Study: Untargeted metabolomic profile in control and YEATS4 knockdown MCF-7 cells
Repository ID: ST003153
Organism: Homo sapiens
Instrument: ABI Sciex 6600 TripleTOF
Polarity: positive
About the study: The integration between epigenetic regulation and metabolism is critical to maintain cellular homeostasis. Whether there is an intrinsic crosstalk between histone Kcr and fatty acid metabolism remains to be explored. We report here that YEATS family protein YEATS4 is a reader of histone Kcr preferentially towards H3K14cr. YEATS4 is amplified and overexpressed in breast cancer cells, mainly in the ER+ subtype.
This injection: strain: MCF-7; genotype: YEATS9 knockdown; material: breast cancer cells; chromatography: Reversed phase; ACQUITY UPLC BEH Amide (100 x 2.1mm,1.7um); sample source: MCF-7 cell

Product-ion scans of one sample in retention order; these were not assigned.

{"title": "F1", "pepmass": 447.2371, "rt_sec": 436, "peaks": {"57.072": 250,"60.056": 250,"70.071": 250,"71.089": 250,"72.082": 500,"85.103": 250,"94.930": 250,"97.005": 250,"102.036": 250,"112.050": 999,"129.104": 250,"130.055": 250,"132.145": 250,"147.115": 250,"149.029": 250,"158.073": 250,"170.064": 500,"171.068": 250,"172.069": 250,"181.090": 250,"186.051": 250,"215.070": 250,"235.121": 250,"253.056": 250,"258.154": 250,"276.170": 500,"360.159": 749,"430.217": 749}}

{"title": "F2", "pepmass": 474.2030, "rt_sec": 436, "peaks": {"60.041": 200,"70.069": 599,"116.071": 200,"123.061": 400,"127.091": 400,"129.101": 200,"137.066": 200,"145.064": 200,"155.087": 400,"161.100": 400,"171.088": 200,"184.112": 400,"189.099": 599,"193.090": 599,"212.116": 400,"213.071": 200,"227.113": 400,"228.110": 400,"230.163": 200,"313.151": 400,"325.788": 400,"341.173": 400,"352.202": 999,"360.156": 599,"380.711": 400,"447.251": 400,"456.194": 400,"465.753": 400}}

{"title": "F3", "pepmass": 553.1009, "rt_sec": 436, "peaks": {"112.056": 999,"170.064": 666,"176.110": 333,"177.004": 333,"179.056": 333,"184.958": 333,"186.083": 333,"189.095": 666,"208.249": 333,"210.040": 333,"211.023": 333,"224.209": 333,"231.044": 666,"231.837": 333,"233.894": 333,"235.026": 666,"247.306": 666,"269.963": 333,"271.804": 333,"277.066": 333,"278.328": 333,"305.006": 333,"308.106": 333,"311.175": 333,"318.391": 333,"328.019": 333,"329.811": 333,"330.917": 333}}

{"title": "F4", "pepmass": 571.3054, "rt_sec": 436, "peaks": {"40.044": 500,"72.082": 500,"112.049": 500,"137.044": 500,"179.025": 500,"187.112": 500,"213.163": 500,"215.117": 500,"219.031": 500,"227.067": 500,"233.042": 999,"264.216": 500,"266.042": 500,"305.028": 500,"339.017": 500,"339.925": 500,"344.360": 500,"353.316": 500,"356.050": 500,"429.853": 500,"451.419": 500,"456.221": 500,"456.548": 999,"479.403": 500,"497.717": 500,"509.094": 500,"526.251": 500,"535.180": 500}}

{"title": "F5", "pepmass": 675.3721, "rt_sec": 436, "peaks": {"60.041": 78,"64.083": 78,"70.068": 78,"86.096": 78,"100.130": 78,"114.990": 78,"130.026": 78,"148.053": 78,"173.107": 78,"184.043": 78,"229.766": 78,"232.062": 78,"261.791": 78,"266.742": 78,"267.942": 78,"312.356": 78,"331.019": 78,"332.983": 78,"340.102": 78,"341.685": 78,"351.770": 78,"360.749": 78,"361.900": 78,"382.172": 78,"424.051": 78,"479.855": 78,"491.320": 78,"675.373": 999}}

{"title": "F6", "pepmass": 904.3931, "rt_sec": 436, "peaks": {"151.017": 31,"170.132": 31,"186.839": 31,"191.072": 31,"204.092": 92,"233.121": 31,"239.155": 31,"242.247": 31,"245.785": 31,"248.131": 441,"274.100": 31,"285.962": 31,"292.114": 61,"320.956": 31,"336.821": 31,"341.160": 31,"355.716": 31,"366.153": 61,"375.135": 31,"415.210": 31,"433.210": 61,"451.225": 999,"613.283": 123,"644.032": 61,"645.042": 61,"657.260": 261,"675.373": 92,"904.390": 247}}

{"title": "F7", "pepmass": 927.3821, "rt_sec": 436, "peaks": {"144.056": 204,"248.140": 204,"264.900": 102,"267.135": 102,"301.150": 102,"350.177": 102,"365.924": 102,"366.139": 102,"386.188": 102,"408.885": 204,"412.097": 102,"448.858": 102,"451.234": 306,"453.814": 102,"497.253": 102,"525.236": 102,"526.113": 102,"529.645": 204,"535.509": 102,"595.069": 102,"613.290": 102,"614.976": 102,"635.260": 204,"904.115": 204,"904.390": 204,"904.821": 204,"918.399": 204,"927.382": 999}}

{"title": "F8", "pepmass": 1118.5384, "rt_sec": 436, "peaks": {"70.013": 180,"103.012": 180,"106.897": 180,"199.132": 180,"272.251": 180,"283.013": 180,"333.805": 180,"356.127": 180,"374.273": 180,"392.057": 180,"403.845": 180,"477.497": 180,"486.169": 180,"488.346": 180,"508.168": 180,"511.980": 180,"568.082": 180,"614.282": 180,"618.392": 180,"661.453": 180,"663.052": 180,"672.935": 180,"729.080": 180,"730.193": 180,"789.341": 360,"927.378": 720,"987.445": 360,"1118.544": 999}}

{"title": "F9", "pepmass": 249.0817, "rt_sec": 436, "peaks": {"43.019": 235,"70.029": 999,"72.084": 470,"73.083": 353,"74.027": 235,"78.040": 118,"83.030": 118,"84.084": 235,"88.042": 778,"92.045": 118,"97.044": 235,"99.022": 118,"99.870": 118,"100.005": 118,"102.062": 118,"116.036": 353,"116.861": 118,"124.048": 235,"125.099": 118,"126.025": 118,"130.963": 118,"134.050": 235,"136.070": 118,"143.050": 235,"148.126": 118,"150.028": 235,"157.070": 118,"171.048": 235}}

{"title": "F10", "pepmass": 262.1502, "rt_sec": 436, "peaks": {"56.051": 48,"60.082": 48,"70.068": 48,"71.074": 72,"84.082": 563,"86.096": 356,"88.044": 72,"98.987": 48,"101.110": 48,"140.941": 48,"142.039": 72,"158.955": 97,"184.973": 999,"202.983": 97,"244.057": 72}}

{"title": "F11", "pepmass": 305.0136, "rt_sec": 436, "peaks": {"70.068": 87,"72.082": 262,"83.062": 87,"84.082": 262,"86.099": 175,"93.046": 87,"95.053": 87,"110.079": 87,"112.092": 87,"116.077": 87,"124.084": 87,"124.944": 436,"129.103": 87,"130.056": 175,"136.067": 87,"139.993": 87,"142.952": 999,"148.046": 87,"150.059": 262,"152.086": 87,"157.075": 262,"158.098": 175,"184.971": 262,"226.100": 175,"232.107": 175,"244.116": 175,"270.092": 175,"286.997": 175}}

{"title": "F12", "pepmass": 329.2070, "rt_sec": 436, "peaks": {"60.057": 91,"70.067": 999,"72.082": 46,"98.986": 294,"100.052": 75,"112.091": 153,"113.075": 34,"114.102": 174,"115.094": 57,"116.070": 166,"127.089": 719,"130.100": 88,"137.076": 34,"140.087": 160,"152.088": 76,"155.084": 207,"158.100": 283,"169.118": 46,"175.126": 815,"198.096": 46,"208.150": 57,"212.149": 57,"215.121": 197,"250.169": 46,"255.153": 303,"272.184": 46,"276.154": 46,"312.180": 229}}

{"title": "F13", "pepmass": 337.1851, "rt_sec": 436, "peaks": {"70.064": 999,"85.030": 232,"96.081": 232,"112.088": 464,"114.101": 464,"127.088": 464,"130.098": 116,"131.134": 116,"133.066": 116,"134.068": 232,"137.071": 116,"140.060": 116,"141.070": 116,"152.090": 116,"154.093": 579,"155.086": 348,"157.070": 116,"158.100": 232,"168.054": 232,"173.142": 579,"175.121": 579,"182.088": 662,"204.052": 232,"215.127": 232,"250.174": 232,"255.164": 348,"329.206": 464,"337.182": 232}}

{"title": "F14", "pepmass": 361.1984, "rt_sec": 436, "peaks": {"70.068": 999,"114.063": 400,"123.058": 400,"124.045": 400,"129.074": 200,"130.100": 400,"134.052": 400,"136.064": 400,"141.070": 400,"147.081": 200,"152.040": 200,"156.079": 200,"158.100": 200,"167.042": 400,"175.134": 200,"182.092": 200,"187.062": 200,"188.069": 200,"192.042": 200,"198.951": 799,"245.087": 400,"251.075": 400,"269.139": 400,"270.129": 400,"271.767": 400,"296.098": 599,"327.111": 400,"361.197": 599}}

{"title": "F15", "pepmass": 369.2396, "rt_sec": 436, "peaks": {"68.927": 124,"70.066": 372,"91.054": 124,"97.033": 124,"98.063": 124,"110.076": 124,"112.055": 999,"115.086": 124,"116.032": 124,"123.002": 124,"126.057": 248,"134.032": 124,"136.065": 124,"140.080": 124,"142.959": 124,"157.115": 124,"170.016": 124,"177.083": 124,"178.154": 124,"184.076": 124,"185.964": 124,"192.118": 248,"213.133": 620,"237.153": 248,"254.169": 248,"310.186": 248,"352.221": 248,"369.244": 497}}

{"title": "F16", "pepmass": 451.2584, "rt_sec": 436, "peaks": {"70.068": 96,"79.993": 96,"84.051": 96,"123.981": 192,"126.060": 521,"129.106": 192,"130.029": 96,"136.064": 96,"138.055": 96,"144.078": 96,"150.036": 96,"156.079": 96,"185.095": 96,"186.091": 96,"204.096": 192,"212.145": 96,"217.921": 96,"228.186": 96,"230.173": 96,"231.072": 192,"248.164": 999,"256.932": 96,"280.814": 96,"282.113": 96,"283.960": 96,"296.004": 96,"310.920": 96,"319.093": 96}}

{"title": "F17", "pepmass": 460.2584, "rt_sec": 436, "peaks": {"58.920": 164,"67.022": 164,"70.068": 492,"72.086": 164,"84.044": 164,"110.079": 164,"111.056": 164,"129.106": 328,"136.070": 164,"140.092": 164,"144.991": 164,"147.115": 164,"157.098": 164,"161.990": 164,"170.066": 164,"185.103": 328,"231.829": 164,"240.134": 164,"242.115": 164,"248.153": 164,"249.168": 164,"292.129": 328,"314.147": 328,"332.143": 328,"373.221": 328,"416.233": 328,"442.236": 328,"460.258": 999}}

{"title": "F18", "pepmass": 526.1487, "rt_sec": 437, "peaks": {"136.064": 365,"169.059": 182,"177.040": 365,"186.139": 182,"187.081": 182,"201.092": 182,"203.056": 182,"204.042": 365,"205.021": 182,"208.825": 182,"211.029": 547,"217.820": 182,"219.058": 365,"231.051": 730,"235.028": 547,"257.081": 365,"280.063": 365,"294.066": 365,"297.076": 365,"305.037": 999,"362.068": 547,"397.109": 547,"406.082": 365,"433.096": 365,"451.129": 547,"472.349": 365,"491.105": 365,"509.109": 547}}

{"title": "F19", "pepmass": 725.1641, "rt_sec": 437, "peaks": {"70.070": 74,"86.096": 74,"104.122": 74,"109.851": 74,"114.955": 74,"159.822": 74,"169.046": 74,"173.059": 74,"174.040": 74,"176.098": 74,"179.217": 74,"181.876": 74,"184.081": 999,"201.972": 74,"211.020": 74,"243.118": 74,"256.126": 74,"281.816": 74,"317.827": 74,"357.771": 74,"362.015": 74,"368.955": 74,"376.007": 74,"378.083": 148,"382.249": 74,"386.075": 296,"420.109": 74,"464.998": 74}}

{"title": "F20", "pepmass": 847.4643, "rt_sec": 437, "peaks": {"70.067": 19,"113.852": 9,"146.062": 9,"146.940": 9,"184.077": 19,"215.767": 19,"222.977": 9,"258.102": 9,"260.177": 9,"317.992": 9,"343.761": 9,"346.037": 9,"348.076": 9,"349.803": 9,"372.755": 9,"377.450": 9,"495.772": 9,"505.874": 9,"525.964": 9,"538.071": 9,"566.402": 9,"587.015": 9,"592.349": 9,"613.373": 9,"632.631": 9,"650.751": 9,"717.831": 9,"847.468": 999}}

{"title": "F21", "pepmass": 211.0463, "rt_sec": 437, "peaks": {"44.960": 428,"46.042": 500,"46.989": 428,"49.015": 428,"68.051": 500,"80.047": 500,"81.048": 500,"82.095": 500,"96.082": 500,"125.094": 500,"135.092": 428,"135.970": 428,"136.844": 428,"138.097": 999,"139.047": 428,"139.935": 428,"146.868": 428,"148.008": 428,"148.995": 428,"151.159": 428,"154.053": 428,"155.092": 500,"156.830": 428,"158.942": 428,"162.088": 428,"162.860": 428,"184.104": 999,"193.072": 500}}

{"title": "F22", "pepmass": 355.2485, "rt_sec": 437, "peaks": {"42.033": 80,"59.051": 80,"60.011": 80,"68.993": 80,"70.068": 80,"84.083": 999,"97.024": 80,"102.094": 80,"110.080": 80,"130.053": 160,"136.069": 80,"140.953": 80,"149.063": 80,"151.015": 80,"163.045": 240,"170.058": 80,"183.087": 80,"197.078": 80,"204.034": 400,"209.022": 80,"222.050": 80,"240.055": 80,"263.041": 80,"289.289": 80,"297.119": 80,"318.732": 80,"335.120": 80,"355.244": 240}}

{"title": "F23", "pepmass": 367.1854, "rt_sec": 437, "peaks": {"56.048": 333,"70.064": 666,"72.082": 666,"76.077": 333,"84.084": 666,"102.062": 999,"112.948": 333,"114.057": 333,"122.071": 666,"128.073": 666,"129.104": 666,"130.058": 333,"136.067": 333,"145.102": 333,"148.065": 333,"149.020": 333,"150.107": 333,"152.057": 333,"153.053": 333,"154.979": 666,"167.079": 333,"168.015": 666,"170.088": 666,"176.154": 999,"181.990": 666,"205.125": 999,"244.162": 999,"250.067": 666}}

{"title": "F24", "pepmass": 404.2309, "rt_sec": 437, "peaks": {"84.087": 400,"88.037": 200,"101.073": 400,"104.059": 200,"104.911": 200,"112.062": 200,"129.108": 400,"130.090": 599,"131.037": 200,"134.026": 200,"136.934": 200,"147.119": 599,"167.122": 200,"172.108": 200,"188.099": 200,"189.057": 200,"195.085": 200,"204.803": 200,"205.041": 200,"212.104": 400,"240.112": 400,"258.154": 599,"279.938": 400,"351.179": 400,"368.210": 400,"369.181": 400,"386.218": 999,"387.207": 599}}

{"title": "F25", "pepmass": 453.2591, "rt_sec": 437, "peaks": {"46.048": 500,"70.064": 500,"72.081": 500,"98.047": 500,"104.053": 500,"110.948": 500,"129.101": 500,"136.065": 999,"137.056": 500,"147.120": 500,"150.105": 500,"171.081": 500,"173.086": 500,"191.060": 500,"192.816": 500,"205.091": 500,"208.103": 500,"213.040": 500,"227.162": 500,"236.973": 500,"242.067": 500,"248.089": 500,"253.128": 999,"254.081": 500,"276.135": 500,"276.285": 500,"277.236": 500,"281.261": 500}}

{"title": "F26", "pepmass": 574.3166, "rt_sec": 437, "peaks": {"70.068": 336,"84.046": 168,"88.062": 168,"101.072": 336,"102.058": 168,"172.865": 168,"180.121": 168,"181.056": 168,"183.078": 168,"191.107": 168,"193.093": 336,"210.070": 168,"212.946": 168,"213.098": 168,"226.138": 168,"230.837": 168,"250.069": 168,"254.915": 168,"256.149": 168,"262.811": 168,"288.004": 168,"292.095": 168,"295.975": 168,"300.984": 168,"412.042": 336,"475.261": 336,"556.220": 336,"574.323": 999}}

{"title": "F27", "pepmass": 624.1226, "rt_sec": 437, "peaks": {"78.925": 64,"86.103": 64,"97.031": 64,"135.949": 64,"139.031": 64,"152.060": 999,"155.087": 64,"163.059": 64,"171.071": 64,"185.909": 64,"199.068": 64,"219.103": 64,"221.092": 128,"237.194": 64,"244.256": 64,"251.164": 64,"254.305": 64,"259.088": 128,"273.042": 64,"281.066": 64,"288.136": 64,"294.685": 64,"295.115": 128,"296.142": 64,"313.258": 64,"364.074": 762,"450.028": 128,"524.711": 128}}

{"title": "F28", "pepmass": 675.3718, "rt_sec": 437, "peaks": {"136.083": 101,"152.064": 101,"163.138": 101,"183.114": 101,"184.875": 101,"230.090": 101,"241.204": 101,"246.762": 101,"286.287": 101,"291.202": 101,"314.035": 101,"364.074": 203,"368.021": 101,"369.017": 101,"386.072": 101,"391.072": 101,"410.700": 101,"414.995": 101,"426.058": 101,"427.437": 101,"439.698": 101,"454.263": 101,"456.893": 101,"464.249": 101,"465.116": 101,"478.880": 101,"493.453": 101,"675.368": 999}}

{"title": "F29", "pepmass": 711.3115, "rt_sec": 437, "peaks": {"58.053": 200,"85.022": 200,"136.059": 200,"152.064": 400,"175.852": 200,"213.083": 200,"215.946": 200,"220.913": 200,"224.743": 200,"231.130": 200,"245.186": 200,"259.728": 200,"284.175": 200,"289.786": 200,"346.175": 200,"348.094": 999,"364.082": 400,"381.191": 200,"387.066": 200,"396.734": 200,"423.145": 200,"445.090": 200,"458.559": 200,"478.440": 200,"516.946": 200,"558.519": 200,"560.065": 400,"675.376": 400}}

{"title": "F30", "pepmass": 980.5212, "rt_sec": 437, "peaks": {"86.099": 500,"155.077": 500,"187.197": 500,"224.790": 999,"242.870": 500,"267.027": 500,"304.098": 500,"340.203": 500,"348.089": 500,"379.193": 500,"428.330": 500,"443.440": 500,"469.902": 500,"485.053": 999,"528.336": 999,"622.993": 500,"679.502": 500,"709.709": 500,"710.702": 500,"711.391": 500,"722.787": 500,"836.083": 500,"850.588": 500,"897.993": 500,"920.857": 500,"934.641": 500,"947.263": 500,"963.235": 500}}

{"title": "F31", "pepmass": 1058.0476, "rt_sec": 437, "peaks": {"342.175": 45,"362.213": 45,"411.198": 45,"429.226": 45,"433.251": 45,"524.299": 90,"542.311": 45,"543.303": 68,"546.331": 45,"613.342": 113,"728.389": 45,"737.067": 45,"799.417": 116,"800.399": 45,"908.680": 45,"912.522": 236,"913.499": 134,"980.523": 68,"995.560": 68,"1003.233": 68,"1013.533": 131,"1014.571": 68,"1015.570": 999,"1016.067": 779,"1016.582": 293,"1051.893": 90,"1052.239": 113,"1058.041": 368}}

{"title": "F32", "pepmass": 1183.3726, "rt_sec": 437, "peaks": {"210.835": 131,"264.319": 131,"333.738": 131,"363.380": 131,"376.931": 131,"383.307": 131,"542.298": 131,"546.317": 131,"613.363": 131,"799.433": 392,"912.530": 392,"1003.562": 261,"1014.580": 261,"1015.574": 803,"1016.089": 999,"1016.587": 523,"1051.893": 261,"1057.927": 392,"1058.059": 261,"1058.265": 392,"1058.562": 523,"1080.582": 261,"1124.595": 523,"1125.609": 261,"1130.612": 523,"1131.090": 523,"1142.571": 261,"1183.389": 392}}

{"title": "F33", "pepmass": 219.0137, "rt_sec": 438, "peaks": {"54.897": 250,"65.044": 500,"70.069": 500,"83.053": 250,"84.082": 999,"93.035": 500,"95.054": 250,"98.982": 250,"110.106": 250,"121.036": 749,"121.868": 250,"128.069": 250,"130.069": 250,"136.934": 500,"139.047": 250,"146.066": 250,"147.896": 214,"149.027": 214,"151.016": 214,"159.045": 250,"163.104": 250,"165.198": 250,"176.044": 250,"188.003": 250,"194.781": 250,"203.156": 500,"203.962": 250,"206.026": 250}}

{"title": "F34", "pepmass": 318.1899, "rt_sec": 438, "peaks": {"46.064": 500,"70.069": 500,"71.063": 500,"72.083": 250,"81.035": 250,"84.086": 500,"100.037": 250,"102.853": 250,"112.094": 250,"113.069": 250,"115.095": 250,"116.074": 500,"126.060": 500,"129.108": 500,"133.068": 250,"136.061": 250,"140.120": 250,"142.816": 250,"148.090": 500,"158.084": 500,"159.084": 500,"170.090": 500,"185.095": 500,"203.164": 999,"214.073": 500,"238.124": 500,"301.152": 500,"318.190": 749}}

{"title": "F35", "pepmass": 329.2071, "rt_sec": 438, "peaks": {"60.056": 98,"70.067": 999,"72.083": 36,"98.985": 230,"100.054": 67,"112.092": 79,"113.073": 36,"114.104": 118,"115.091": 51,"116.073": 155,"127.091": 777,"130.103": 100,"140.087": 147,"152.087": 96,"155.082": 245,"158.096": 176,"175.123": 859,"185.111": 45,"212.149": 45,"215.119": 296,"250.170": 51,"255.153": 245,"272.177": 45,"276.156": 60,"293.184": 56,"295.154": 63,"312.175": 144,"329.207": 560}}

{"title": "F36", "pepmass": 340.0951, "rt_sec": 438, "peaks": {"44.051": 51,"70.067": 51,"72.083": 41,"76.041": 99,"84.046": 206,"85.042": 295,"113.037": 172,"127.092": 67,"130.052": 122,"131.049": 999,"136.066": 68,"136.937": 96,"145.067": 51,"153.071": 66,"154.083": 51,"155.084": 189,"156.069": 41,"158.031": 41,"175.126": 41,"181.068": 321,"182.071": 41,"193.031": 152,"196.962": 75,"199.074": 158,"202.024": 41,"211.084": 51,"256.104": 106,"329.207": 51}}

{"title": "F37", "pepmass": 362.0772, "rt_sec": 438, "peaks": {"70.069": 999,"84.050": 500,"129.108": 500,"130.060": 250,"131.050": 999,"134.068": 250,"136.066": 250,"145.067": 250,"147.083": 999,"148.022": 250,"151.059": 250,"152.040": 999,"155.096": 250,"156.066": 250,"167.044": 500,"177.073": 500,"181.066": 500,"195.085": 749,"199.076": 500,"221.057": 749,"229.980": 500,"257.115": 500,"278.089": 500,"292.852": 500,"294.095": 500,"296.106": 749,"297.108": 500,"344.092": 500}}

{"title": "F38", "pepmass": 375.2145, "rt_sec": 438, "peaks": {"46.057": 200,"60.081": 400,"70.068": 400,"84.084": 999,"86.099": 400,"94.926": 200,"102.053": 400,"114.125": 200,"129.076": 200,"130.095": 400,"130.943": 200,"136.020": 200,"140.963": 200,"141.070": 400,"151.057": 400,"152.035": 200,"156.083": 200,"159.082": 400,"163.076": 200,"170.095": 200,"173.109": 200,"187.083": 200,"189.175": 599,"189.852": 200,"203.154": 400,"260.191": 400,"283.174": 400,"358.188": 599}}

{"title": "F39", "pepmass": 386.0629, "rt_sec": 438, "peaks": {"70.070": 38,"76.002": 38,"84.046": 38,"102.063": 38,"110.075": 114,"119.012": 547,"120.050": 38,"120.968": 691,"126.044": 38,"127.061": 38,"135.038": 38,"136.064": 76,"137.067": 38,"146.086": 76,"152.071": 76,"156.041": 38,"157.080": 38,"174.047": 999,"175.992": 38,"203.156": 38,"206.065": 38,"216.033": 38,"216.991": 76,"220.988": 38,"226.138": 38,"235.007": 190,"237.134": 38,"375.255": 76}}

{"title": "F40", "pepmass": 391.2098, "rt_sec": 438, "peaks": {"60.046": 83,"70.068": 83,"115.095": 125,"119.012": 83,"129.113": 42,"130.055": 42,"131.066": 42,"134.050": 83,"135.941": 42,"141.055": 42,"148.070": 83,"149.027": 543,"174.044": 83,"185.091": 83,"203.114": 83,"227.120": 335,"232.148": 83,"233.067": 83,"244.160": 125,"245.088": 83,"262.164": 699,"286.150": 83,"287.152": 166,"332.158": 83,"356.180": 83,"373.151": 125,"374.183": 83,"391.214": 999}}

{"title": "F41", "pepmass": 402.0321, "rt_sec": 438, "peaks": {"41.031": 250,"53.950": 250,"77.872": 250,"97.033": 500,"98.926": 250,"108.844": 250,"112.053": 749,"149.026": 749,"157.098": 250,"189.128": 250,"190.017": 250,"198.951": 250,"199.114": 250,"209.094": 250,"213.098": 250,"216.104": 250,"226.016": 250,"226.164": 250,"227.120": 749,"228.095": 250,"242.070": 250,"244.151": 250,"245.129": 250,"262.164": 999,"269.984": 749,"287.147": 749,"287.995": 749,"391.217": 749}}

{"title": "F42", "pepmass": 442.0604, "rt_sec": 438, "peaks": {"95.992": 42,"97.033": 104,"117.088": 42,"152.062": 999,"292.124": 42}}

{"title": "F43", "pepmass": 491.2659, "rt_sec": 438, "peaks": {"70.067": 349,"97.034": 116,"110.075": 232,"145.047": 116,"147.124": 116,"152.061": 581,"158.102": 116,"169.143": 116,"170.106": 116,"184.076": 232,"185.107": 116,"195.146": 116,"197.141": 116,"216.137": 116,"234.983": 116,"244.153": 116,"250.205": 116,"251.169": 116,"252.150": 116,"259.122": 116,"268.174": 232,"329.191": 232,"353.277": 232,"359.216": 232,"371.218": 999,"455.243": 465,"456.281": 349,"491.270": 703}}

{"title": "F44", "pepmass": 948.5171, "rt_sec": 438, "peaks": {"70.102": 6,"89.892": 6,"115.077": 6,"157.858": 6,"165.020": 6,"175.968": 6,"184.072": 6,"186.081": 6,"186.968": 6,"193.191": 6,"243.149": 6,"309.002": 6,"357.882": 6,"371.207": 6,"387.081": 6,"398.262": 6,"401.820": 6,"404.297": 6,"434.393": 6,"456.281": 6,"491.233": 12,"541.497": 6,"623.857": 12,"636.107": 6,"677.785": 6,"682.080": 6,"706.878": 6,"948.510": 999}}

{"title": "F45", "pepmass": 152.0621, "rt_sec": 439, "peaks": {"42.953": 95,"44.965": 95,"46.949": 95,"53.018": 95,"55.031": 111,"56.944": 95,"58.985": 95,"65.020": 111,"68.029": 95,"69.073": 95,"73.980": 95,"77.051": 111,"79.057": 222,"80.029": 111,"82.040": 111,"85.920": 95,"88.008": 95,"92.048": 111,"93.009": 111,"99.870": 111,"106.066": 111,"107.076": 333,"108.029": 111,"110.038": 444,"134.068": 222,"135.035": 999,"139.827": 111,"152.062": 222}}

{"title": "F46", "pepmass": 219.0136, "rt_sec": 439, "peaks": {"56.051": 350,"65.043": 699,"70.067": 350,"82.029": 175,"83.050": 350,"84.086": 874,"93.036": 524,"95.052": 175,"98.979": 350,"107.076": 175,"110.064": 350,"111.051": 175,"118.926": 175,"120.052": 175,"121.032": 999,"128.069": 350,"130.074": 175,"135.036": 350,"136.934": 524,"138.058": 150,"139.044": 350,"144.087": 175,"145.021": 150,"146.064": 150,"146.908": 150,"156.064": 175,"173.074": 175,"176.151": 175}}

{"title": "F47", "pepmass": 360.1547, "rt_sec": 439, "peaks": {"70.066": 999,"130.053": 45,"134.048": 67,"199.116": 271,"227.107": 112,"245.081": 156}}

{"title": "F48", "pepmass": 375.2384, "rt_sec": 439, "peaks": {"135.038": 43,"152.064": 999,"375.239": 127}}

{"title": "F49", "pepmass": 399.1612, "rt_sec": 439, "peaks": {"56.050": 73,"72.081": 55,"84.047": 36,"97.034": 288,"100.080": 55,"102.058": 329,"129.060": 36,"136.067": 631,"145.040": 36,"163.047": 55,"250.105": 999,"260.179": 36,"298.109": 127,"375.236": 55}}

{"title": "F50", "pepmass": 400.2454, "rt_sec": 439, "peaks": {"70.066": 319,"85.880": 80,"95.110": 80,"97.033": 199,"100.077": 80,"102.058": 199,"106.053": 80,"110.073": 80,"112.092": 80,"116.077": 80,"127.086": 119,"136.064": 272,"137.066": 199,"152.087": 80,"155.094": 80,"156.080": 80,"175.125": 80,"178.948": 80,"187.832": 80,"196.962": 119,"229.139": 159,"238.970": 80,"250.101": 291,"251.106": 371,"266.175": 119,"299.003": 159,"329.207": 444,"400.250": 999}}

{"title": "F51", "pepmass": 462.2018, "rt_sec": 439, "peaks": {"73.051": 375,"101.078": 375,"102.055": 375,"130.053": 375,"134.048": 375,"136.064": 187,"147.076": 375,"149.031": 187,"157.131": 187,"173.085": 187,"179.954": 187,"195.087": 375,"205.093": 562,"212.118": 375,"221.086": 375,"230.122": 375,"240.103": 562,"241.093": 375,"251.106": 562,"258.127": 375,"287.995": 562,"311.145": 562,"312.130": 375,"341.033": 999,"400.253": 562,"402.029": 749,"429.101": 375,"444.198": 937}}
